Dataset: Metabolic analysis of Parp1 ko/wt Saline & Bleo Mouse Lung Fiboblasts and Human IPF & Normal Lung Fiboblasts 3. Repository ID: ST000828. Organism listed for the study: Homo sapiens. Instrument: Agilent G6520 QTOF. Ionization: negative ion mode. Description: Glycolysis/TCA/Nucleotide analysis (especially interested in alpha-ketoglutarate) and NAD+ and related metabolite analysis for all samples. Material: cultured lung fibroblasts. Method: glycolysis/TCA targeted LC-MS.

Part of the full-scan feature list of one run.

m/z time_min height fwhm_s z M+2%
552.327 2.53 2.5e3 10 1 -
1005.969 2.53 2.2e3 98 - -
846.621 2.53 2.1e3 8 1 -
844.603 2.53 2.0e3 10 1 -
868.604 2.53 1.6e3 9 - -
864.578 2.53 1.4e3 6 1 -
796.021 2.53 1.4e3 30 1 -
151.046 2.53 1.4e3 13 - -
792.570 2.55 2.1e4 9 1 28
530.300 2.55 1.8e4 12 1 39
761.580 2.55 1.2e4 9 - -
788.525 2.55 4.9e3 9 1 -
737.531 2.55 4.5e3 12 - -
778.570 2.55 2.7e3 11 1 28
602.340 2.55 2.3e3 12 1 41
528.287 2.55 1.8e3 12 1 -
871.688 2.55 1.7e3 9 1 27
748.526 2.56 2.0e4 11 1 -
766.532 2.56 1.6e4 12 1 -
764.531 2.56 1.1e4 11 1 -
774.542 2.56 9.5e3 10 1 -
772.526 2.56 8.4e3 12 1 -
259.097 2.56 8.0e3 13 1 -
776.557 2.56 5.2e3 10 1 -
770.526 2.56 3.1e3 11 1 -
779.569 2.56 1.4e3 6 1 -
746.512 2.58 3.0e4 10 1 -
722.511 2.58 2.5e4 12 1 18
750.541 2.58 1.3e4 12 1 18
772.528 2.58 8.4e3 12 1 -
959.975 2.58 3.1e3 80 1 -
736.505 2.58 2.7e3 14 - -
720.496 2.58 2.5e3 12 - -
716.521 2.58 2.3e3 23 1 -
738.511 2.60 9.3e3 12 1 41
763.516 2.60 6.1e3 10 - -
726.533 2.60 1.5e3 38 - -
714.507 2.63 2.7e3 20 1 -
742.535 2.63 2.2e3 20 1 -
153.055 2.65 4.8e3 17 - -
700.520 2.66 2.1e3 36 1 -
289.107 2.76 7.7e3 11 1 6
172.957 2.76 2.3e3 100 - -
325.083 2.76 1.7e3 14 - -
498.927 2.83 2.0e3 9 - -
167.036 2.85 1.7e3 9 - -
867.514 2.93 3.3e3 15 1 -
896.015 2.95 7.0e3 12 1 -
865.501 2.95 6.1e3 14 1 -
935.963 2.95 1.5e3 8 - -
869.529 2.95 1.4e3 13 1 -
841.502 2.96 3.1e3 13 1 -
843.514 2.96 1.8e3 18 1 -
842.507 2.96 1.4e3 13 - -
699.497 2.98 3.1e3 16 - -
724.509 2.98 2.2e3 13 - -
725.516 2.98 2.2e3 19 - -
819.517 3.01 8.5e3 17 1 -
701.512 3.01 3.5e3 20 1 22
319.120 3.01 1.6e3 14 1 -
817.503 3.03 4.7e3 14 1 -
675.493 3.03 1.8e3 18 - -
673.479 3.05 5.3e3 13 1 -
673.481 3.06 5.3e3 17 1 -
767.517 3.06 2.0e3 6 - -
791.507 3.06 1.9e3 16 - -
253.217 3.06 1.3e3 112 - -
821.531 3.08 4.0e3 24 1 -
727.531 3.08 2.0e3 18 - -
768.518 3.08 1.8e3 8 - -
208.072 3.08 1.7e3 19 - -
659.466 3.10 1.7e3 14 1 -
229.047 3.11 1.8e3 17 - -
253.092 3.13 4.0e3 21 - -
464.312 3.13 2.4e3 12 - -
574.448 3.13 2.4e3 12 - -
249.031 3.13 2.0e3 23 - -
235.180 3.15 1.6e3 73 - -
604.459 3.18 2.6e3 15 1 -
462.298 3.18 2.1e3 11 - -
176.044 3.18 2.0e3 374 - -
421.225 3.20 2.6e4 12 1 9
465.303 3.20 1.3e4 13 1 10
480.307 3.20 9.9e3 14 1 7
253.090 3.20 3.7e3 13 - -
193.065 3.20 3.1e3 15 - -
524.275 3.20 2.6e3 14 1 -
793.501 3.23 2.6e4 17 1 -
797.530 3.23 5.3e3 19 1 -
772.521 3.23 3.8e3 29 - -
795.515 3.25 1.4e4 17 1 -
436.281 3.25 8.2e3 14 1 -
767.490 3.25 3.9e3 21 - -
134.047 3.25 3.5e3 15 - -
478.293 3.25 3.4e3 15 1 -
302.064 3.25 3.1e3 16 - -
768.503 3.25 1.9e3 21 - -
249.027 3.26 1.5e3 9 - -
326.108 3.28 2.3e3 18 - -
769.501 3.30 1.9e4 20 1 -
